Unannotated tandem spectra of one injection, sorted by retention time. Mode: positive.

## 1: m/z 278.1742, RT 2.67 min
{84.0404=8%, 91.0139=15%, 98.9375=100%, 105.0330=30%, 115.0189=8%, 116.9502=35%, 117.0346=33%, 129.0354=10%, 134.9666=27%, 152.9782=17%, 155.0567=13%, 158.9262=12%, 160.9247=8%, 176.9635=28%, 178.0500=13%, 179.0581=24%, 191.0607=39%, 192.0659=13%, 193.0763=9%, 194.9768=26%, 203.0629=19%, 204.0685=21%, 205.0756=24%, 206.0822=8%, 212.9870=18%, 218.0881=20%, 233.1095=41%, 278.1742=10%}

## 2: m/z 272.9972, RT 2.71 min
{70.0206=5%, 110.0357=10%, 115.9706=6%, 124.9779=5%, 132.9264=9%, 138.0341=57%, 145.9755=9%, 148.9420=28%, 150.9383=12%, 166.9551=15%, 169.1060=7%, 192.9366=17%, 195.0633=100%, 195.9248=5%, 196.0675=9%, 197.1040=20%, 210.9497=17%, 211.1228=4%}

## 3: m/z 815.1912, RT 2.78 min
{177.0283=6%, 232.9921=7%, 251.0043=13%, 269.0165=26%, 287.0284=73%, 288.0318=8%, 305.0403=8%, 401.0830=4%, 427.0630=13%, 445.0742=21%, 446.0778=4%, 463.0854=100%, 464.0892=23%, 465.0900=5%, 481.0961=6%}

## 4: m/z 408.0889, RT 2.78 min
{116.9985=6%, 144.9977=39%, 149.0293=6%, 177.0282=100%, 178.0316=11%, 195.0405=8%, 217.0254=63%, 232.9925=7%, 235.0379=22%, 239.0025=6%, 251.0037=15%, 269.0163=29%, 287.0280=78%, 288.0315=7%, 305.0405=8%}

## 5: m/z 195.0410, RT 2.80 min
{78.0041=9%, 88.9986=89%, 90.0025=7%, 91.0148=7%, 104.9966=7%, 106.0045=16%, 110.0350=5%, 116.9986=100%, 118.0025=10%, 134.0041=58%, 135.0103=14%, 138.0345=22%, 144.9978=56%, 146.0015=7%, 149.0298=61%, 150.0340=7%, 162.0025=7%, 163.0099=5%, 177.0282=18%}

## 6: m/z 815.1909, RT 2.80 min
{177.0287=6%, 232.9923=6%, 251.0043=12%, 269.0164=26%, 287.0284=74%, 288.0319=8%, 305.0403=8%, 401.0826=4%, 427.0628=13%, 445.0745=20%, 446.0774=5%, 463.0858=100%, 464.0892=23%, 465.0906=5%, 481.0972=6%}

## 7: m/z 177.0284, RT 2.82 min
{62.9784=4%, 78.0041=18%, 88.9986=100%, 90.0020=8%, 94.9704=11%, 103.9768=5%, 104.9969=13%, 106.0043=14%, 116.9986=41%, 118.0030=5%, 134.0041=41%, 135.0092=4%, 144.9980=12%, 149.0298=16%}

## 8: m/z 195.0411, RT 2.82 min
{78.0040=10%, 88.9986=90%, 90.0025=7%, 91.0147=7%, 104.9970=6%, 106.0043=16%, 110.0351=11%, 116.9986=100%, 118.0026=8%, 123.0090=7%, 134.0042=56%, 135.0105=13%, 138.0345=39%, 144.9977=48%, 146.0018=5%, 149.0298=52%, 150.0339=8%, 162.0032=5%, 177.0285=14%}

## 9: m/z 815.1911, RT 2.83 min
{177.0286=9%, 232.9919=7%, 251.0036=11%, 269.0162=30%, 287.0283=87%, 288.0321=10%, 305.0401=9%, 401.0835=5%, 419.0932=4%, 427.0634=13%, 445.0742=21%, 446.0770=5%, 463.0856=100%, 464.0897=25%, 465.0912=4%, 465.1489=13%, 481.0974=7%, 695.0958=5%}

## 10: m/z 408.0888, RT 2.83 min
{116.9990=7%, 144.9981=37%, 146.0014=4%, 149.0304=5%, 177.0280=100%, 178.0322=12%, 195.0409=7%, 195.0633=9%, 211.1221=9%, 217.0256=19%, 232.9908=7%, 235.0366=6%, 239.0033=7%, 243.0327=5%, 251.0037=14%, 257.0146=4%, 269.0153=23%, 287.0281=78%, 288.0315=11%, 305.0411=9%}

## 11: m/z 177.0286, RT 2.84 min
{76.9556=9%, 78.0044=10%, 85.9634=32%, 88.9988=56%, 90.0021=5%, 94.9702=100%, 95.9685=7%, 98.9372=24%, 100.0376=10%, 100.9652=6%, 103.9773=52%, 106.0046=8%, 115.9701=24%, 116.9525=9%, 116.9986=31%, 117.9659=6%, 124.9766=35%, 125.9761=4%, 134.0039=23%, 134.9642=5%, 144.9977=9%, 145.9765=5%, 149.0297=11%, 177.0278=4%}

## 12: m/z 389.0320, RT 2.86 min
{177.0287=10%, 232.9907=11%, 239.0028=7%, 251.0029=13%, 257.0157=5%, 269.0161=22%, 272.0049=5%, 287.0282=100%, 288.0322=10%, 305.0410=12%, 329.0242=8%, 347.0364=17%}

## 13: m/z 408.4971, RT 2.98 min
{98.9373=10%, 110.0365=11%, 136.9420=100%, 152.9157=12%, 154.9557=71%, 172.9669=51%, 176.9721=8%, 177.0295=9%, 194.9760=20%, 195.0617=9%, 197.1028=16%, 211.1210=17%, 292.9719=15%, 297.9774=15%, 307.9736=7%}

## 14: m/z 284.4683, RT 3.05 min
{70.0219=21%, 93.0063=7%, 96.0302=5%, 110.0352=100%, 112.0485=6%, 124.9800=5%, 130.9718=7%, 134.9497=5%, 138.0336=7%, 150.0710=6%, 152.0419=10%, 155.0627=5%, 156.0471=62%, 162.0734=13%, 166.0323=8%, 169.0727=9%, 174.0757=5%, 185.0783=12%, 194.0665=7%, 207.0992=15%, 211.0960=66%, 212.0988=7%, 217.0875=7%, 228.1238=14%, 231.1001=7%, 235.0983=30%, 249.1289=7%, 253.1126=14%}

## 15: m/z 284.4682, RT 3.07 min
{70.0214=19%, 93.0050=4%, 110.0350=100%, 111.0395=6%, 115.0531=7%, 156.0480=39%, 157.0783=5%, 162.0750=5%, 166.0342=9%, 166.9956=5%, 169.0715=10%, 185.0767=7%, 190.0711=4%, 194.0716=6%, 207.1002=15%, 211.0962=46%, 215.0409=4%, 217.0888=9%, 228.1246=13%, 231.1010=5%, 235.0990=34%, 236.1029=5%, 249.1207=5%, 253.1112=10%}

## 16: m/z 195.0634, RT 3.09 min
{83.0190=11%, 109.0033=6%, 110.0347=27%, 123.0086=19%, 138.0345=100%, 139.0379=7%, 195.0630=24%}

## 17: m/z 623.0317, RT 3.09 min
{125.9576=4%, 269.9202=4%, 287.9328=4%, 289.9277=7%, 290.9114=4%, 291.9234=5%, 311.9331=4%, 329.9464=4%, 331.9405=12%, 333.9361=5%, 351.9469=8%, 353.9442=4%, 373.9550=4%, 393.9618=21%, 395.9588=4%, 413.9688=15%, 415.9639=13%, 455.9808=17%, 457.9770=6%, 475.9889=21%, 477.9838=36%, 540.0028=93%, 541.0074=11%, 558.0137=30%, 623.0313=100%}

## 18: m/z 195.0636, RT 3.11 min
{83.0195=10%, 109.0036=5%, 110.0353=25%, 123.0094=21%, 138.0347=100%, 139.0369=8%, 154.0442=5%, 195.0633=24%}

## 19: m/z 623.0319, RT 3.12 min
{125.9578=4%, 269.9201=4%, 287.9319=5%, 289.9276=7%, 290.9131=5%, 291.9244=4%, 331.9417=12%, 333.9373=4%, 351.9485=8%, 353.9438=5%, 393.9620=23%, 413.9697=16%, 415.9648=12%, 455.9812=19%, 457.9765=6%, 475.9885=20%, 477.9839=38%, 540.0032=97%, 541.0057=11%, 558.0143=31%, 623.0318=100%}

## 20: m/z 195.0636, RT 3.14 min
{83.0195=9%, 109.0037=6%, 110.0350=28%, 123.0087=18%, 138.0345=100%, 139.0371=10%, 154.0435=5%, 195.0635=30%}

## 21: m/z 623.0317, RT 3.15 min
{287.9303=4%, 289.9272=8%, 290.9113=4%, 291.9226=4%, 331.9411=12%, 333.9370=4%, 351.9485=9%, 353.9446=4%, 393.9607=22%, 395.9576=4%, 413.9690=13%, 415.9637=14%, 455.9816=18%, 457.9777=5%, 475.9895=20%, 477.9841=35%, 540.0030=93%, 541.0070=11%, 558.0148=32%, 623.0319=100%}

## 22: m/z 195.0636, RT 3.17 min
{83.0194=10%, 109.0030=5%, 110.0351=29%, 123.0090=15%, 138.0345=100%, 139.0382=9%, 154.0440=5%, 195.0634=25%}

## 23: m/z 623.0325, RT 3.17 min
{269.9194=4%, 287.9317=4%, 289.9275=7%, 290.9122=4%, 331.9417=12%, 351.9489=8%, 353.9460=5%, 393.9614=22%, 395.9591=4%, 413.9681=14%, 415.9635=13%, 455.9814=19%, 457.9772=5%, 475.9886=22%, 477.9845=40%, 540.0033=95%, 541.0057=11%, 558.0147=31%, 623.0311=100%}

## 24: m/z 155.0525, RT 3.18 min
{63.9524=29%, 72.8939=5%, 78.9791=100%, 94.9697=9%, 103.9779=7%}

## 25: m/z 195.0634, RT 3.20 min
{70.0206=4%, 83.0191=8%, 109.0035=7%, 110.0351=28%, 123.0093=15%, 138.0345=100%, 139.0371=10%, 195.0638=27%}

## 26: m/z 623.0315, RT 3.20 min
{269.9200=4%, 287.9323=4%, 289.9277=6%, 291.9227=4%, 329.9460=4%, 331.9409=11%, 333.9379=5%, 351.9489=9%, 353.9445=5%, 393.9618=22%, 395.9571=5%, 413.9686=14%, 415.9648=15%, 455.9821=20%, 457.9779=7%, 475.9884=23%, 477.9839=38%, 478.9817=4%, 540.0034=97%, 541.0061=11%, 558.0140=32%, 623.0319=100%}

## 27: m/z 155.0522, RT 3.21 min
{63.9528=27%, 78.9791=100%, 94.9697=11%, 103.9766=6%}

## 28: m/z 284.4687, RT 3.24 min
{70.0199=12%, 84.0399=5%, 95.0255=5%, 110.0350=100%, 111.0347=5%, 115.0525=8%, 120.9460=5%, 138.0359=8%, 141.0775=6%, 146.9727=5%, 150.0748=7%, 152.0411=5%, 152.9603=6%, 156.0474=48%, 157.0523=9%, 162.0733=8%, 166.0309=15%, 169.0721=9%, 176.0888=7%, 207.1006=13%, 211.0965=47%, 217.0866=13%, 228.1257=16%, 229.1284=5%, 231.1090=5%, 235.0974=41%, 236.1008=13%, 253.1049=5%}

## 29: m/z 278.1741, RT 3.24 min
{91.0147=48%, 98.9373=100%, 105.0328=61%, 106.0356=12%, 115.0190=17%, 116.9507=76%, 117.0350=43%, 129.0374=12%, 134.9648=18%, 152.9766=24%, 155.0562=26%, 158.9268=12%, 176.9623=37%, 178.0502=7%, 179.0604=17%, 191.0602=57%, 192.0661=24%, 193.0760=15%, 194.9760=43%, 198.1071=11%, 203.0628=24%, 204.0697=23%, 205.0775=43%, 212.9894=22%, 217.0806=13%, 218.0861=40%, 233.1119=52%, 278.1732=20%}

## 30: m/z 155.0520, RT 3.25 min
{63.9528=27%, 78.9790=100%, 85.9638=6%, 94.9699=17%, 103.9770=11%, 115.9693=5%, 124.9774=5%, 155.0528=6%}

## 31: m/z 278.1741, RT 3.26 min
{91.0147=34%, 98.9374=100%, 105.0326=53%, 115.0213=8%, 116.9514=55%, 117.0350=43%, 129.0347=8%, 134.9641=31%, 152.9774=8%, 155.0536=20%, 158.9266=8%, 176.9655=12%, 178.0528=20%, 179.0589=26%, 190.0513=7%, 191.0604=82%, 192.0667=20%, 194.9760=38%, 197.1067=6%, 198.1099=12%, 203.0634=24%, 204.0679=29%, 205.0780=27%, 206.0852=7%, 212.9890=19%, 218.0868=47%, 233.1118=54%, 278.1720=20%}

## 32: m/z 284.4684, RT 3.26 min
{70.0200=7%, 83.0205=4%, 93.0034=5%, 95.0208=5%, 98.9454=4%, 110.0354=100%, 111.0398=8%, 112.0512=8%, 115.0509=11%, 152.0416=8%, 156.0480=45%, 157.0492=7%, 162.0719=9%, 166.0325=11%, 169.0710=8%, 185.0784=7%, 194.0658=4%, 195.0650=4%, 207.0998=13%, 211.0972=51%, 212.1020=6%, 217.0844=6%, 228.1266=12%, 231.1040=7%, 235.0991=24%, 249.0790=6%, 253.1087=6%}

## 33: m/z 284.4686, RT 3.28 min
{70.0205=5%, 93.0054=5%, 95.0215=5%, 98.0252=4%, 110.0351=100%, 111.0411=7%, 112.0497=5%, 115.0522=8%, 122.0373=6%, 124.0540=5%, 129.0685=7%, 132.8758=6%, 138.0345=7%, 152.0394=8%, 156.0475=39%, 162.0738=15%, 169.0706=6%, 182.0413=5%, 185.0773=7%, 186.0810=5%, 207.0993=9%, 211.0959=38%, 212.1034=8%, 217.0909=9%, 228.1236=7%, 235.0979=28%, 236.1029=7%, 253.1098=4%}

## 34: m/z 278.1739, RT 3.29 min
{91.0148=31%, 98.9371=100%, 105.0327=23%, 115.0188=9%, 116.9509=59%, 117.0355=32%, 124.9776=7%, 129.0357=11%, 134.9641=32%, 141.0377=8%, 152.9778=17%, 155.0594=16%, 176.9620=23%, 178.0504=24%, 179.0575=26%, 191.0599=63%, 192.0638=21%, 193.0777=8%, 194.9741=39%, 203.0640=24%, 204.0701=16%, 205.0777=38%, 212.9875=18%, 218.0877=20%, 219.0928=9%, 233.1121=19%, 234.1178=10%, 278.1746=17%}

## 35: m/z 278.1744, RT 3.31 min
{78.9801=6%, 84.0392=10%, 91.0148=22%, 98.9366=100%, 105.0340=30%, 115.0197=6%, 116.9522=57%, 117.0357=39%, 129.0368=13%, 134.9639=30%, 152.9779=14%, 154.0481=9%, 155.0574=27%, 176.9636=35%, 178.0519=11%, 179.0588=18%, 191.0607=57%, 192.0676=15%, 194.9761=41%, 203.0612=17%, 204.0686=19%, 205.0773=36%, 212.9884=19%, 217.0802=7%, 218.0881=31%, 233.1116=37%, 234.1144=8%, 278.1741=21%}

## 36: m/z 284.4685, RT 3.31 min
{70.0212=13%, 93.0068=5%, 95.0211=5%, 97.0375=4%, 110.0347=100%, 134.9495=6%, 138.0361=8%, 140.0501=7%, 141.0710=7%, 145.9778=5%, 152.0371=5%, 152.0560=5%, 152.9606=6%, 156.0482=55%, 157.0821=4%, 162.0746=8%, 166.0334=13%, 167.0018=4%, 169.0772=11%, 185.0775=8%, 207.0999=11%, 208.1031=4%, 211.0956=37%, 217.0892=13%, 228.1260=10%, 231.1025=10%, 235.0974=21%, 236.0994=5%}

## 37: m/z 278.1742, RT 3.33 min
{84.0393=7%, 91.0148=26%, 98.9373=100%, 105.0335=35%, 115.0224=7%, 116.9509=65%, 117.0358=26%, 129.0371=16%, 134.9642=36%, 152.9770=16%, 155.0551=15%, 176.9629=27%, 178.0516=23%, 179.0576=23%, 191.0597=60%, 192.0673=9%, 193.0759=9%, 194.9750=36%, 198.1069=10%, 203.0628=19%, 204.0708=14%, 205.0778=38%, 212.9899=18%, 217.0791=10%, 218.0870=47%, 219.0890=7%, 233.1106=35%, 278.1746=13%}

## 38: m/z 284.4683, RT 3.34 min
{70.0209=14%, 83.0198=9%, 93.0061=6%, 98.9360=6%, 110.0356=100%, 115.0504=10%, 115.9683=5%, 122.0379=4%, 130.9732=4%, 136.0569=5%, 138.0335=5%, 152.0397=6%, 156.0472=45%, 162.0757=8%, 166.0350=6%, 169.0730=11%, 185.0765=8%, 190.0794=4%, 207.0998=10%, 211.0962=42%, 212.0953=6%, 217.0853=5%, 228.1223=15%, 235.1002=21%, 253.1130=6%, 263.0988=5%}

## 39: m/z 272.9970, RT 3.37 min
{124.9762=5%, 132.9270=4%, 134.9670=6%, 138.0349=58%, 139.0379=7%, 145.9752=4%, 148.9412=21%, 150.9395=13%, 152.9114=4%, 154.0474=5%, 166.9545=16%, 169.1056=7%, 192.9368=7%, 195.0630=100%, 196.0687=5%, 197.1031=18%, 201.0309=6%, 210.9495=17%, 211.1231=5%}

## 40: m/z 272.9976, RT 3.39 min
{78.9789=5%, 110.0352=4%, 116.9529=4%, 132.9249=5%, 138.0345=39%, 148.9412=28%, 149.9394=4%, 150.9403=12%, 166.9550=14%, 168.9549=7%, 169.1068=7%, 192.9364=11%, 195.0635=100%, 195.9262=5%, 196.0667=4%, 197.1046=15%, 210.9500=13%}

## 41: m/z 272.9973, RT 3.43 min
{78.9788=5%, 110.0358=8%, 138.0341=73%, 139.0397=5%, 148.9411=19%, 150.9373=13%, 154.0447=5%, 166.9547=13%, 168.9542=4%, 169.1069=5%, 177.9154=7%, 192.9399=12%, 195.0636=100%, 195.9244=8%, 197.1046=23%, 210.9486=7%, 211.9506=4%}

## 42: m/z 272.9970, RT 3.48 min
{98.9383=6%, 110.0351=7%, 124.9772=9%, 138.0349=51%, 139.0383=5%, 148.9432=14%, 150.9375=4%, 166.9557=15%, 169.1083=7%, 192.9355=12%, 195.0640=100%, 196.0658=9%, 197.1057=20%, 198.1099=5%, 210.9506=9%, 211.1229=5%}

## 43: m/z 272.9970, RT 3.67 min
{78.9770=5%, 110.0354=16%, 124.9761=10%, 132.9270=8%, 138.0343=75%, 139.0388=9%, 148.9445=16%, 154.0443=6%, 166.9538=8%, 169.1093=8%, 192.9393=11%, 195.0639=100%, 195.9226=9%, 196.0673=11%, 197.1047=17%, 210.9495=15%, 221.0735=5%}

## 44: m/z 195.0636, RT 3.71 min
{83.0192=8%, 109.0030=5%, 110.0357=23%, 123.0083=19%, 138.0345=100%, 139.0374=8%, 154.0445=4%, 195.0629=26%}

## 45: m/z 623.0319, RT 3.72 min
{269.9206=4%, 287.9324=4%, 289.9281=7%, 290.9125=4%, 291.9237=4%, 329.9449=5%, 331.9414=12%, 351.9491=9%, 353.9443=4%, 373.9552=4%, 393.9619=25%, 413.9688=14%, 415.9651=12%, 455.9813=20%, 457.9779=6%, 475.9888=21%, 477.9845=35%, 478.9825=4%, 540.0037=94%, 541.0058=11%, 558.0141=31%, 559.0192=4%, 623.0317=100%}

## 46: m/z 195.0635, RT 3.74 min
{83.0191=9%, 109.0037=6%, 110.0351=30%, 123.0088=19%, 138.0344=100%, 139.0378=7%, 154.0447=4%, 195.0631=25%}

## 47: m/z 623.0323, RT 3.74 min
{269.9191=5%, 287.9321=5%, 289.9283=8%, 329.9460=5%, 331.9420=12%, 351.9486=8%, 353.9463=4%, 373.9552=4%, 391.9650=4%, 393.9619=24%, 413.9685=15%, 415.9640=13%, 455.9819=19%, 457.9804=7%, 475.9898=21%, 477.9841=40%, 478.9823=4%, 540.0034=98%, 541.0061=10%, 558.0143=32%, 623.0316=100%}

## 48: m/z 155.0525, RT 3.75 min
{63.9532=25%, 70.0211=24%, 72.8932=16%, 78.9794=100%, 82.0233=12%, 84.9996=5%, 90.9079=5%, 94.9706=12%, 98.0221=10%, 99.0530=4%, 127.0534=10%, 155.0513=20%}

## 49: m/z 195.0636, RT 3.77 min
{83.0192=8%, 110.0353=26%, 123.0086=19%, 138.0346=100%, 139.0373=8%, 154.0448=4%, 195.0635=22%}

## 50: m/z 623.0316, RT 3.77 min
{269.9201=4%, 287.9313=4%, 289.9276=6%, 290.9127=4%, 329.9464=4%, 331.9411=13%, 333.9354=5%, 351.9489=8%, 353.9459=5%, 393.9616=25%, 395.9566=4%, 413.9690=13%, 415.9653=13%, 455.9825=18%, 457.9771=6%, 475.9888=22%, 477.9843=38%, 478.9834=4%, 540.0036=94%, 541.0063=11%, 558.0153=31%, 623.0317=100%}

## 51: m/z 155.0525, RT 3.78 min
{63.9525=21%, 70.0204=7%, 72.8931=14%, 78.9792=100%, 79.9820=4%, 82.0244=11%, 85.0002=6%, 85.9631=4%, 94.9704=15%, 98.0210=7%, 103.9779=7%, 124.9780=4%, 127.0528=10%, 155.0530=17%}

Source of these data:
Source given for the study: Paenibacillus
Mass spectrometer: impact HD
Dataset: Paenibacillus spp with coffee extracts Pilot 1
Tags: Paenibacillus, Coffee
Accession: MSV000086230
